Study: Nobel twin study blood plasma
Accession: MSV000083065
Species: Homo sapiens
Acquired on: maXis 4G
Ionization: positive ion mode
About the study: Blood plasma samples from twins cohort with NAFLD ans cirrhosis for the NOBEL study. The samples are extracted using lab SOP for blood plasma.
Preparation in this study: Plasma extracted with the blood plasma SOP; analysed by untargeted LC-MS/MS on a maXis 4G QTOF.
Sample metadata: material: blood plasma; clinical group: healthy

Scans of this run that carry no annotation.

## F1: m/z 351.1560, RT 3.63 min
	351.1566 : 100
	127.0377 : 21
	227.0987 : 19
	165.1038 : 18
	104.1066 : 17
	206.0990 : 16
	195.0603 : 15
	160.0712 : 15
	163.0663 : 14
	256.1090 : 14
	349.1619 : 14
	279.1384 : 13
	306.8928 : 13
	225.1065 : 12
	247.0862 : 12
	188.0904 : 12
	130.8869 : 11
	207.1174 : 11
	130.0698 : 11
	140.1441 : 11
	298.9879 : 11
	149.0716 : 11
	188.0667 : 11
	269.1209 : 11
	313.0197 : 11
	187.0934 : 10
	203.0880 : 10
	315.1259 : 10
	239.1390 : 10
	243.0392 : 10
	254.2011 : 10
	280.1041 : 10
	307.0844 : 10
	312.2204 : 10
	137.0794 : 9
	291.0074 : 9

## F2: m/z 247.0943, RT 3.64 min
	215.0699 : 100
	247.0920 : 44
	163.0040 : 26
	207.0515 : 17
	217.9903 : 14
	201.0855 : 13
	223.0472 : 13
	117.0678 : 11
	102.9533 : 11
	170.0831 : 10
	172.0055 : 10
	241.0700 : 10
	187.0724 : 10
	163.0231 : 9
	173.0119 : 8
	207.0256 : 8
	214.9603 : 7
	85.0270 : 6
	141.9454 : 6
	158.0709 : 6
	131.0455 : 4
	217.0370 : 4

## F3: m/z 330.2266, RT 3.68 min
	330.2288 : 100
	85.0272 : 33
	198.7917 : 21
	254.1500 : 15
	253.1423 : 11
	309.8948 : 11
	95.0867 : 10
	123.1172 : 9
	183.0665 : 9
	150.9729 : 9
	157.0666 : 9
	115.0366 : 8
	202.9677 : 8
	234.0440 : 8
	149.1333 : 8
	153.0668 : 8
	252.0200 : 8
	255.1205 : 8
	106.0729 : 8
	172.8849 : 8
	137.0552 : 8
	141.1292 : 8
	212.1329 : 8
	227.0797 : 8
	245.0492 : 8
	307.0089 : 8
	190.9404 : 7
	198.0228 : 7
	328.2767 : 7
	256.2171 : 7
	130.9493 : 7
	161.0590 : 7
	197.1141 : 6
	213.1130 : 6
	251.1319 : 6
	167.0359 : 6

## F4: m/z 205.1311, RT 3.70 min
	205.1322 : 100
	178.1240 : 30
	176.0809 : 15
	163.1142 : 11
	126.0243 : 9
	128.9872 : 9
	127.0763 : 9
	105.0271 : 8
	177.9843 : 8
	189.0189 : 8
	124.9909 : 7
	133.0145 : 7
	141.9790 : 7
	188.0990 : 7
	195.0359 : 6
	177.0063 : 6
	187.0691 : 6

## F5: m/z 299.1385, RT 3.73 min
	299.1353 : 100
	225.0992 : 57
	271.1489 : 45
	212.1288 : 36
	211.1230 : 29
	165.0926 : 23
	183.0912 : 23
	190.1247 : 20
	224.0415 : 20
	181.0661 : 20
	223.1093 : 20
	285.1360 : 20
	102.0888 : 17
	156.1329 : 17
	182.0794 : 17
	297.2359 : 16
	247.0798 : 16
	179.0509 : 16
	208.8613 : 16
	229.0608 : 16
	174.9903 : 15
	198.1105 : 14
	137.1304 : 14
	118.0666 : 13
	184.0752 : 13
	218.1649 : 13
	195.0756 : 13
	226.1102 : 13
	193.0990 : 12
	279.0694 : 12
	283.2665 : 12
	169.9849 : 12
	282.1124 : 12
	228.1262 : 11
	187.0020 : 11
	195.1069 : 11

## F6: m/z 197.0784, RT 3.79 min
	197.0795 : 100
	190.9775 : 13
	94.0695 : 11
	149.9570 : 8
	154.0961 : 8
	160.0776 : 7
	111.0452 : 6
	121.1004 : 6
	193.1223 : 6
	165.2162 : 6
	173.1202 : 6
	164.1091 : 5
	143.0094 : 4
	156.9292 : 4

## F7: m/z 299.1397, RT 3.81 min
	299.1402 : 100
	118.0855 : 16
	196.0991 : 16
	258.9834 : 13
	239.1099 : 12
	214.9765 : 12
	211.0831 : 11
	239.0552 : 11
	229.1157 : 10
	212.1411 : 9
	253.0710 : 9
	119.0465 : 9
	236.9850 : 9
	283.1495 : 9
	85.0293 : 9
	95.0859 : 8
	186.8939 : 8
	226.1413 : 8
	123.1148 : 8
	176.9403 : 8
	166.1657 : 7
	139.0119 : 7
	276.0731 : 7
	281.1098 : 7
	109.1023 : 7
	215.1524 : 6
	237.1039 : 6
	256.1176 : 6
	233.0012 : 6
	198.9465 : 6
	271.1399 : 6
	215.9913 : 5
	243.0034 : 5
	87.0431 : 5
	195.0182 : 5
	193.0821 : 5

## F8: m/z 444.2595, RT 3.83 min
	444.2613 : 100
	230.1418 : 77
	233.0797 : 36
	216.1179 : 31
	101.0212 : 28
	186.9861 : 26
	217.1297 : 25
	377.1605 : 24
	84.0422 : 22
	159.0684 : 22
	147.0645 : 21
	331.2118 : 21
	361.9292 : 21
	377.4102 : 20
	399.2084 : 19
	102.0906 : 18
	177.0573 : 18
	313.2073 : 18
	361.1399 : 18
	146.8540 : 16
	341.1344 : 16
	252.0115 : 16
	421.2158 : 16
	103.0955 : 15
	130.8860 : 15
	173.0774 : 15
	243.1348 : 15
	259.0388 : 15
	146.0702 : 15
	265.1420 : 15
	269.0604 : 15
	282.9399 : 15
	385.1776 : 15
	318.9359 : 14
	399.1766 : 14
	129.0568 : 14

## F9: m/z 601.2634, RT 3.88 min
	601.2675 : 100
	285.1213 : 55
	255.1129 : 52
	301.1172 : 48
	227.1161 : 38
	240.0810 : 14
	267.1073 : 13
	302.1222 : 12
	283.1103 : 12
	539.2496 : 11
	301.1542 : 10
	256.1158 : 10
	191.1118 : 9
	225.1078 : 9
	351.1381 : 9
	237.1060 : 9
	241.0902 : 9
	299.1463 : 9
	555.3278 : 8
	85.0248 : 8
	300.8043 : 8
	321.1304 : 8
	477.9691 : 8
	239.1185 : 8
	539.0699 : 7
	313.2033 : 7
	282.9721 : 7
	211.1245 : 7
	214.1017 : 7
	277.0959 : 7
	303.1182 : 7
	353.9051 : 7
	398.6774 : 7
	451.1553 : 7
	199.1243 : 7
	265.0980 : 6

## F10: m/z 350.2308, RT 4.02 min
	350.2354 : 100
	229.1508 : 26
	332.2246 : 23
	348.2210 : 21
	305.0049 : 15
	227.0121 : 14
	331.2370 : 13
	272.9366 : 13
	227.0411 : 12
	132.9633 : 11
	109.0290 : 11
	255.1165 : 11
	95.0568 : 11
	161.1227 : 10
	323.0464 : 10
	83.0197 : 9
	161.0312 : 9
	137.0588 : 9
	214.0958 : 9
	184.9873 : 8
	212.8695 : 8
	252.0373 : 8
	277.0587 : 8
	119.0876 : 8
	263.1412 : 8
	101.9241 : 8
	120.0783 : 8
	207.1097 : 8
	222.0259 : 8
	253.1626 : 8
	258.8627 : 8
	263.9907 : 8
	113.0575 : 7
	267.2121 : 7
	271.1012 : 7
	286.1723 : 7

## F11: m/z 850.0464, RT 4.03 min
	807.9999 : 100
	150.9825 : 32
	301.1165 : 29
	850.0413 : 22
	308.1569 : 20
	807.9065 : 20
	345.1810 : 19
	227.0445 : 18
	274.0975 : 18
	660.5861 : 17
	627.0449 : 17
	221.0800 : 16
	516.8506 : 16
	181.0596 : 15
	377.9869 : 15
	609.8831 : 15
	177.9844 : 15
	495.9772 : 15
	319.9311 : 14
	394.1602 : 14
	475.9208 : 14
	529.0795 : 14
	84.0432 : 14
	275.1001 : 14
	280.1962 : 14
	482.2946 : 14
	636.9816 : 14
	209.0447 : 14
	323.0513 : 14
	410.9078 : 14
	464.7762 : 14
	517.9094 : 14
	129.0635 : 13
	181.0847 : 13
	443.9021 : 13
	590.7333 : 13

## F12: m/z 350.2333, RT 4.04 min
	350.2324 : 100
	229.1626 : 24
	271.1075 : 21
	145.0342 : 20
	192.8790 : 20
	300.1134 : 18
	263.1324 : 17
	321.0226 : 17
	100.0724 : 16
	138.0994 : 16
	299.1122 : 16
	179.0702 : 15
	306.2220 : 15
	177.0397 : 15
	191.0811 : 15
	243.9301 : 15
	161.1212 : 14
	348.0457 : 14
	188.0863 : 13
	335.9364 : 13
	235.1540 : 13
	241.1215 : 13
	300.1458 : 12
	187.0858 : 12
	146.9949 : 11
	220.0477 : 11
	127.0745 : 10
	191.1209 : 10
	332.2264 : 10
	205.1237 : 10
	325.0840 : 9
	314.2084 : 8
	204.8351 : 7
	206.1004 : 7
	237.1545 : 5

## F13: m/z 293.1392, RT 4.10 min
	227.1183 : 100
	293.1378 : 98
	285.1251 : 67
	279.1427 : 56
	258.1317 : 45
	211.0841 : 45
	225.0993 : 45
	275.1294 : 43
	212.0966 : 42
	199.1227 : 38
	286.1313 : 37
	156.0792 : 35
	287.1341 : 35
	267.1163 : 33
	176.0719 : 30
	136.0730 : 29
	214.1107 : 29
	232.1136 : 29
	193.0866 : 27
	246.1141 : 27
	211.1210 : 27
	218.1149 : 25
	283.1250 : 25
	271.1026 : 25
	166.0894 : 24
	268.1273 : 23
	238.1304 : 23
	198.1131 : 22
	230.0625 : 21
	255.1331 : 21
	239.1014 : 21
	183.0943 : 20
	228.1232 : 19
	233.1227 : 19
	240.1296 : 19
	210.0882 : 18

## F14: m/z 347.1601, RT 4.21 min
	347.1621 : 100
	215.1183 : 98
	216.1199 : 12
	101.0245 : 8
	315.1289 : 8
	241.1334 : 8
	146.0971 : 8
	131.0707 : 7
	316.1317 : 7
	187.1273 : 6
	301.1479 : 6
	247.1383 : 6
	247.2219 : 5
	101.0620 : 5
	239.0231 : 5
	183.0921 : 5
	317.1522 : 5
	275.0931 : 4
	172.1042 : 4
	195.0960 : 4
	202.1069 : 4
	278.9540 : 4
	331.2400 : 4
	269.1245 : 4
	129.0715 : 4
	159.0900 : 4
	249.0287 : 4
	289.1322 : 4
	125.0593 : 4
	186.1138 : 4
	259.0868 : 4
	156.0772 : 4
	279.0508 : 4
	281.0497 : 4
	199.0978 : 4
	246.9837 : 3

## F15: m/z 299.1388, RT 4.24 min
	299.1408 : 100
	139.1110 : 13
	85.0281 : 11
	120.0791 : 9
	210.0780 : 9
	211.1265 : 8
	231.0260 : 7
	252.1645 : 6
	113.1296 : 6
	256.9724 : 6
	156.1054 : 6
	233.0500 : 6
	249.9211 : 6
	261.0353 : 6
	268.9562 : 6
	151.9368 : 5
	185.0149 : 5
	225.0968 : 5
	225.1116 : 5
	272.9602 : 5
	131.0686 : 5
	183.0330 : 5
	195.1031 : 5
	220.0939 : 5
	246.1705 : 5
	293.1123 : 5
	148.0759 : 5
	181.1213 : 5
	237.0400 : 5
	271.1537 : 5
	285.0863 : 5
	122.0360 : 4
	199.1220 : 4
	240.1251 : 4
	211.0029 : 4
	212.0889 : 4

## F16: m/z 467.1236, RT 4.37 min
	207.0940 : 100
	235.0996 : 79
	190.0651 : 48
	206.0808 : 29
	197.0075 : 23
	181.0855 : 18
	467.1255 : 17
	293.1864 : 17
	233.0383 : 17
	208.0934 : 16
	185.0992 : 14
	433.1051 : 14
	192.0691 : 13
	368.9120 : 13
	275.0402 : 13
	224.2378 : 12
	163.0534 : 12
	191.0746 : 12
	288.1553 : 12
	369.0960 : 12
	195.0330 : 12
	293.9427 : 12
	398.2563 : 12
	236.1018 : 11
	388.1340 : 11
	212.0992 : 11
	83.0139 : 11
	114.9948 : 11
	115.0519 : 11
	330.8433 : 11
	443.1430 : 11
	393.0003 : 10
	81.0675 : 10
	178.9441 : 10
	183.0218 : 10
	401.1349 : 10

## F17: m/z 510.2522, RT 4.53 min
	412.2888 : 100
	413.2903 : 33
	337.2551 : 24
	510.2529 : 22
	198.1110 : 20
	414.3073 : 19
	199.1533 : 17
	187.1504 : 17
	372.9485 : 15
	336.0733 : 14
	210.1204 : 13
	251.0690 : 13
	275.0586 : 12
	357.0705 : 12
	266.1682 : 12
	267.1500 : 12
	289.2346 : 12
	446.1828 : 12
	164.0716 : 12
	425.0672 : 12
	411.1575 : 11
	341.1040 : 11
	480.2734 : 11
	123.0409 : 11
	140.0013 : 11
	229.0844 : 11
	475.5702 : 11
	202.0834 : 11
	319.2351 : 11
	129.1000 : 10
	333.2014 : 10
	193.0807 : 10
	200.1497 : 10
	442.6773 : 10
	76.0379 : 10
	339.1728 : 10

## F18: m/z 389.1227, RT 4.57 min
	185.0956 : 100
	186.0969 : 15
	170.0730 : 14
	154.0747 : 8
	231.1009 : 5
	225.0923 : 5
	279.1101 : 5
	153.0675 : 4
	141.0181 : 4
	331.0376 : 4
	123.0549 : 3
	227.1054 : 3
	293.1241 : 3
	109.0491 : 3
	202.0046 : 3
	285.0270 : 3

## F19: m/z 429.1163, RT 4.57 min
	429.1143 : 100
	283.0880 : 30
	186.1045 : 26
	165.0897 : 23
	225.9871 : 20
	109.1034 : 18
	98.9899 : 18
	400.0922 : 17
	411.1032 : 17
	164.0292 : 17
	165.9201 : 16
	227.0703 : 16
	393.1006 : 16
	253.0798 : 15
	187.1040 : 15
	382.1358 : 14
	255.0871 : 14
	290.0045 : 14
	370.1752 : 14
	385.1876 : 14
	374.9727 : 13
	416.1819 : 13
	84.0443 : 13
	202.1027 : 13
	351.0905 : 13
	427.1805 : 13
	128.0321 : 12
	165.0308 : 12
	279.9662 : 12
	368.2386 : 12
	396.0905 : 12
	427.2650 : 12
	202.9062 : 12
	346.9416 : 12
	171.0643 : 12
	251.1638 : 12

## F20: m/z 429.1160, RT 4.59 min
	429.1156 : 100
	185.0953 : 27
	223.0850 : 14
	198.8886 : 12
	307.1270 : 11
	338.1930 : 11
	253.1167 : 11
	231.1040 : 10
	237.1443 : 10
	285.1285 : 9
	248.9612 : 9
	409.1417 : 9
	342.7676 : 9
	322.9427 : 9
	346.2407 : 9
	195.0940 : 8
	283.0213 : 8
	306.0992 : 8
	360.2416 : 8
	368.2119 : 8
	232.0986 : 8
	354.8192 : 8
	411.0957 : 8
	214.9640 : 8
	346.1360 : 7
	277.1379 : 7
	288.1448 : 7
	295.1580 : 7
	367.1024 : 7
	186.0573 : 7
	219.0775 : 7
	298.9007 : 7
	135.1056 : 6
	133.0999 : 6
	320.9786 : 6
	370.9751 : 6

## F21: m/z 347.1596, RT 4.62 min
	347.1622 : 100
	215.1211 : 90
	191.0807 : 37
	216.1044 : 35
	315.1373 : 31
	329.1464 : 26
	115.0384 : 23
	269.1321 : 21
	188.0652 : 18
	96.0434 : 15
	146.0573 : 15
	233.1217 : 15
	136.0761 : 14
	227.1129 : 14
	173.0847 : 13
	212.0898 : 13
	188.0959 : 12
	189.0939 : 12
	190.0850 : 11
	130.0664 : 11
	81.0679 : 11
	305.1439 : 11
	331.2369 : 11
	243.1161 : 10
	268.9991 : 10
	87.0415 : 10
	147.0206 : 10
	186.0906 : 10
	187.1211 : 10
	215.0218 : 10
	101.0248 : 10
	156.0684 : 9
	281.1765 : 9
	102.0642 : 9
	231.1095 : 9
	241.1327 : 9

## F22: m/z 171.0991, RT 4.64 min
	171.0983 : 100
	125.0998 : 21
	168.0966 : 19
	106.0173 : 18
	165.0056 : 18
	141.9732 : 18
	97.1011 : 16
	123.9748 : 16
	163.9738 : 16
	129.0486 : 15
	148.0638 : 14
	150.0183 : 14
	85.0482 : 13
	131.9285 : 12
	135.1175 : 12
	153.0579 : 12
	129.0184 : 10
	148.9319 : 10
	166.9892 : 9
	134.1443 : 9
	100.9819 : 7

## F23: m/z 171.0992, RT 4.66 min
	171.0993 : 100
	149.0613 : 21
	155.9942 : 19
	113.0577 : 18
	128.9820 : 17
	146.9757 : 17
	117.0703 : 16
	129.9789 : 16
	130.9965 : 13
	77.0046 : 12
	154.1004 : 12
	147.9299 : 10
	150.0139 : 8

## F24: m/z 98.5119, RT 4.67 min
	87.0024 : 100
	96.0105 : 36
	97.0106 : 21
	95.9949 : 19

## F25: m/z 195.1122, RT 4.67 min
	195.1160 : 100
	135.0460 : 50
	107.0469 : 22
	179.0272 : 20
	165.0453 : 19
	149.0255 : 19
	182.0510 : 17
	189.0023 : 14
	138.0659 : 14
	183.0778 : 13
	176.0397 : 12
	81.0310 : 9
	152.9381 : 9
	125.0328 : 8
	161.9623 : 8
	144.9099 : 7
	177.1184 : 5

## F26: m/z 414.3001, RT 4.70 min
	353.0089 : 100
	269.0740 : 94
	273.1193 : 92
	250.1601 : 91
	286.1282 : 88
	253.7425 : 83
	321.2582 : 78
	299.2950 : 72
	308.1238 : 72
	157.0763 : 71
	76.0422 : 69
	247.1147 : 68
	121.1015 : 66
	215.1779 : 66
	178.1196 : 63
	282.1089 : 62
	340.2771 : 62
	213.0392 : 60
	128.9853 : 57
	328.0418 : 57
	140.0718 : 55
	141.0659 : 55
	258.0390 : 55
	412.2290 : 55
	111.1154 : 54
	251.1138 : 54
	195.0591 : 52
	254.1244 : 52
	334.1528 : 52
	341.2850 : 52
	397.2244 : 51
	122.0292 : 49
	201.1642 : 49
	264.1028 : 49
	316.1581 : 49
	227.1231 : 48

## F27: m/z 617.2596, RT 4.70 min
	480.2108 : 100
	227.9261 : 61
	255.2132 : 51
	267.9400 : 44
	540.0037 : 44
	206.9689 : 42
	184.0708 : 41
	455.9865 : 40
	309.9453 : 34
	331.9558 : 34
	413.9780 : 32
	489.1802 : 30
	247.9292 : 27
	274.9342 : 25
	415.9709 : 25
	272.9340 : 24
	479.1960 : 24
	210.9189 : 22
	387.0201 : 22
	273.1201 : 22
	285.1183 : 20
	465.1812 : 20
	490.2456 : 19
	136.9241 : 19
	172.9406 : 19
	393.9723 : 19
	520.9959 : 19
	245.9405 : 18
	268.9254 : 17
	196.0850 : 17
	373.9619 : 17
	481.2000 : 17
	127.0696 : 16
	202.1652 : 16
	225.1000 : 16
	488.9693 : 16

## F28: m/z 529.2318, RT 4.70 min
	197.0811 : 100
	335.1876 : 16
	198.0839 : 12
	237.1126 : 5
	336.1899 : 5
	169.0828 : 5
	151.0755 : 4
	151.1119 : 4
	154.0610 : 4
	163.0404 : 3

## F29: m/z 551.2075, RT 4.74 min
	375.1758 : 100
	551.2124 : 68
	376.1733 : 27
	465.2166 : 18
	245.9953 : 16
	467.0795 : 16
	431.1700 : 16
	312.1682 : 14
	295.0321 : 14
	155.0642 : 14
	192.8825 : 14
	530.2391 : 14
	508.0043 : 14
	375.2362 : 13
	198.0832 : 12
	160.0086 : 12
	120.0866 : 11
	121.0613 : 11
	435.0709 : 11
	516.0624 : 11
	266.0737 : 11
	379.1395 : 11
	355.1042 : 11
	133.9686 : 11
	525.2059 : 11
	470.9571 : 10
	237.0791 : 10
	526.9841 : 10
	454.2816 : 10
	285.0756 : 9
	354.1451 : 9
	429.1325 : 9
	250.0941 : 9
	395.2408 : 9
	195.0705 : 9
	312.8937 : 9

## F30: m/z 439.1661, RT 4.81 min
	207.0931 : 100
	421.1571 : 53
	192.0792 : 43
	375.1316 : 35
	235.0978 : 24
	403.1501 : 19
	208.0947 : 18
	180.0810 : 16
	171.0480 : 14
	184.0506 : 13
	404.1512 : 12
	326.1412 : 12
	307.1053 : 12
	379.2485 : 11
	281.1707 : 10
	395.2595 : 10
	130.0471 : 10
	194.0853 : 10
	323.0253 : 10
	258.1042 : 10
	341.0815 : 10
	112.9869 : 9
	277.1320 : 9
	157.9629 : 9
	265.1768 : 9
	153.0709 : 9
	201.0708 : 9
	222.2800 : 9
	245.0162 : 9
	405.1467 : 9
	424.1599 : 9
	437.2158 : 9
	219.0175 : 9
	275.2018 : 9
	435.1690 : 9
	170.0486 : 8

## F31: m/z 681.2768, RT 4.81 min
	429.1690 : 100
	299.1400 : 87
	430.1714 : 32
	271.1422 : 18
	300.1414 : 13
	393.1457 : 12
	239.1223 : 12
	350.1288 : 11
	431.1791 : 11
	369.1463 : 11
	412.1528 : 9
	295.1499 : 9
	254.1298 : 9
	269.1157 : 9
	285.1176 : 9
	241.1487 : 9
	327.1600 : 9
	294.1020 : 8
	241.1315 : 8
	284.1201 : 7
	222.2174 : 7
	180.0653 : 7
	226.1110 : 7
	281.1241 : 7
	140.1493 : 7
	311.1642 : 7
	212.1285 : 6
	225.1017 : 6
	433.2119 : 6
	270.1246 : 6
	286.1298 : 6
	209.1098 : 6
	283.1281 : 6
	350.0904 : 6
	505.2189 : 6
	195.0893 : 6

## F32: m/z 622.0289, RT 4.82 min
	622.0301 : 100
	414.3017 : 17
	540.0078 : 10
	432.3132 : 6
	311.9421 : 3
	477.9929 : 3
	246.9202 : 2
	415.9766 : 2
	321.2651 : 2
	158.0841 : 2
	415.2984 : 2
	331.9455 : 2
	351.9620 : 2
	349.9617 : 2
	541.0111 : 2
	228.9178 : 2
	329.9721 : 2
	494.0569 : 2
	212.9130 : 2
	227.9218 : 2
	229.9237 : 2
	413.9848 : 2
	161.1305 : 2
	287.9459 : 2
	411.9790 : 2
	558.0113 : 2
	444.2772 : 2
	620.3137 : 2
	339.2675 : 1
	208.9299 : 1
	455.9937 : 1
	475.9909 : 1
	173.1420 : 1
	133.0998 : 1
	290.9268 : 1
	378.0614 : 1

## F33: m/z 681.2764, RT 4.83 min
	299.1411 : 100
	429.1671 : 36
	300.1401 : 16
	271.1455 : 12
	430.1902 : 11
	411.1649 : 10
	644.2305 : 10
	663.2649 : 10
	323.1328 : 9
	487.3064 : 8
	139.0475 : 8
	152.0749 : 8
	191.0470 : 7
	401.1654 : 7
	555.1308 : 7
	155.0700 : 7
	283.0927 : 7
	376.2989 : 7
	400.2919 : 7
	535.0422 : 7
	599.0677 : 7
	335.2660 : 7
	400.1749 : 7
	238.0842 : 7
	449.9059 : 7
	182.0980 : 7
	357.2240 : 7
	119.0838 : 6
	138.0518 : 6
	397.0264 : 6
	454.2626 : 6
	140.9984 : 6
	283.1358 : 6
	479.1716 : 6
	112.0849 : 6
	223.0972 : 6

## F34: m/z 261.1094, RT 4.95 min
	261.1123 : 100
	247.0519 : 19
	165.0178 : 18
	217.1238 : 16
	174.9913 : 16
	109.0641 : 15
	149.0094 : 14
	132.0512 : 13
	141.1267 : 13
	151.0449 : 13
	172.0131 : 13
	206.0382 : 12
	179.0023 : 12
	186.8637 : 11
	151.0768 : 10
	227.0285 : 10
	165.9336 : 9
	220.0283 : 8
	240.9664 : 8
	113.0593 : 7

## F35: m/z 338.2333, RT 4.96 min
	338.2346 : 100
	139.0702 : 14
	309.1201 : 9
	149.1271 : 8
	83.0822 : 8
	140.0050 : 8
	301.2172 : 8
	107.0844 : 8
	277.1932 : 8
	105.0672 : 7
	270.0949 : 7
	319.9182 : 7
	85.0816 : 7
	193.1244 : 7
	119.0815 : 7
	121.1025 : 7
	257.0928 : 7
	205.0058 : 6
	321.1553 : 6
	293.0148 : 6
	228.8921 : 6
	279.1346 : 6
	279.1612 : 6
	197.0980 : 6
	167.0784 : 5
	192.9573 : 5
	85.0301 : 5
	196.1287 : 5
	265.1759 : 5
	269.0545 : 5
	304.9171 : 5
	164.1409 : 5
	278.0445 : 5
	184.0711 : 5
	286.1695 : 5
	303.1105 : 5

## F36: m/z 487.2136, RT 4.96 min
	487.2160 : 100
	314.1751 : 44
	333.1723 : 11
	229.0870 : 10
	485.3170 : 10
	315.1783 : 9
	345.1560 : 9
	112.0758 : 8
	372.9737 : 8
	467.1725 : 8
	326.6578 : 8
	399.0490 : 8
	169.0674 : 7
	225.9146 : 7
	162.1309 : 7
	363.0234 : 7
	366.0169 : 7
	403.0499 : 7
	416.0387 : 7
	292.0584 : 7
	461.1424 : 7
	484.3104 : 7
	430.9568 : 6
	447.0045 : 6
	90.1016 : 6
	249.1559 : 6
	341.0924 : 6
	173.0435 : 6
	214.9631 : 6
	332.8685 : 6
	392.1465 : 6
	182.1157 : 6
	161.0956 : 6
	371.9858 : 6
	197.0634 : 5
	201.0844 : 5

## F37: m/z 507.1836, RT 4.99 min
	443.1464 : 100
	441.1013 : 46
	484.1629 : 39
	136.9211 : 32
	445.1432 : 31
	113.9639 : 30
	363.1787 : 29
	444.1349 : 27
	343.1379 : 26
	234.9458 : 25
	485.1671 : 25
	154.9887 : 21
	183.1177 : 21
	172.9444 : 21
	466.1523 : 21
	207.0915 : 20
	502.1909 : 20
	464.1206 : 19
	154.9305 : 19
	324.9897 : 19
	381.0483 : 19
	412.2914 : 19
	113.0236 : 18
	418.2975 : 18
	486.1699 : 18
	195.9544 : 18
	164.9240 : 17
	459.1198 : 17
	213.9669 : 17
	301.1388 : 17
	433.0693 : 17
	237.1871 : 16
	242.0785 : 16
	471.1020 : 16
	177.1089 : 15
	282.9196 : 15

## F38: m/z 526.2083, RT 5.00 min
	443.1413 : 100
	154.9300 : 28
	466.1567 : 25
	407.1186 : 24
	172.9469 : 24
	425.1361 : 23
	430.2979 : 21
	98.9817 : 20
	519.1945 : 19
	254.1898 : 18
	327.1652 : 17
	328.1677 : 16
	484.1672 : 16
	467.1652 : 16
	524.2056 : 15
	444.1433 : 15
	251.1246 : 15
	232.9731 : 14
	345.1757 : 14
	144.0855 : 13
	185.1395 : 13
	309.1494 : 13
	124.0744 : 13
	320.2458 : 12
	323.1098 : 12
	155.0831 : 12
	333.2378 : 12
	171.1191 : 12
	201.1555 : 12
	253.8884 : 11
	353.2319 : 11
	381.1928 : 11
	484.7542 : 11
	179.0514 : 11
	164.9247 : 11
	175.1435 : 11

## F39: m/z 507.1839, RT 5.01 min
	443.1469 : 100
	444.1328 : 35
	212.9742 : 28
	331.1938 : 27
	425.1318 : 26
	172.9369 : 25
	345.1720 : 25
	462.1563 : 21
	484.1476 : 21
	164.9218 : 20
	467.1616 : 20
	502.1752 : 20
	232.9765 : 19
	295.1463 : 18
	441.1161 : 18
	361.1511 : 18
	381.1935 : 18
	271.2110 : 17
	360.0384 : 17
	485.1741 : 17
	252.9276 : 17
	254.2015 : 17
	344.1395 : 16
	236.1094 : 16
	275.1968 : 16
	127.1100 : 15
	412.2679 : 15
	459.0023 : 15
	155.0830 : 14
	338.2511 : 14
	412.8684 : 14
	136.9217 : 14
	251.9820 : 14
	419.0455 : 14
	465.1249 : 14
	154.9299 : 14

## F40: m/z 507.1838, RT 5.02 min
	443.1423 : 100
	505.2013 : 25
	484.1829 : 23
	329.1719 : 21
	172.9443 : 21
	136.9236 : 21
	441.1108 : 19
	459.1176 : 18
	425.1353 : 18
	407.1153 : 17
	265.0628 : 16
	444.1461 : 16
	363.1855 : 15
	445.1451 : 15
	466.1612 : 15
	346.1776 : 14
	327.1611 : 14
	195.9532 : 13
	211.1525 : 12
	213.9641 : 12
	234.9495 : 11
	218.0367 : 11
	113.9630 : 10
	154.9387 : 10
	231.0969 : 10
	252.1946 : 10
	163.9850 : 10
	213.0352 : 10
	345.1785 : 10
	281.1036 : 9
	233.1133 : 9
	328.1758 : 9
	82.0742 : 9
	343.1440 : 9
	423.0757 : 9
	458.0836 : 9
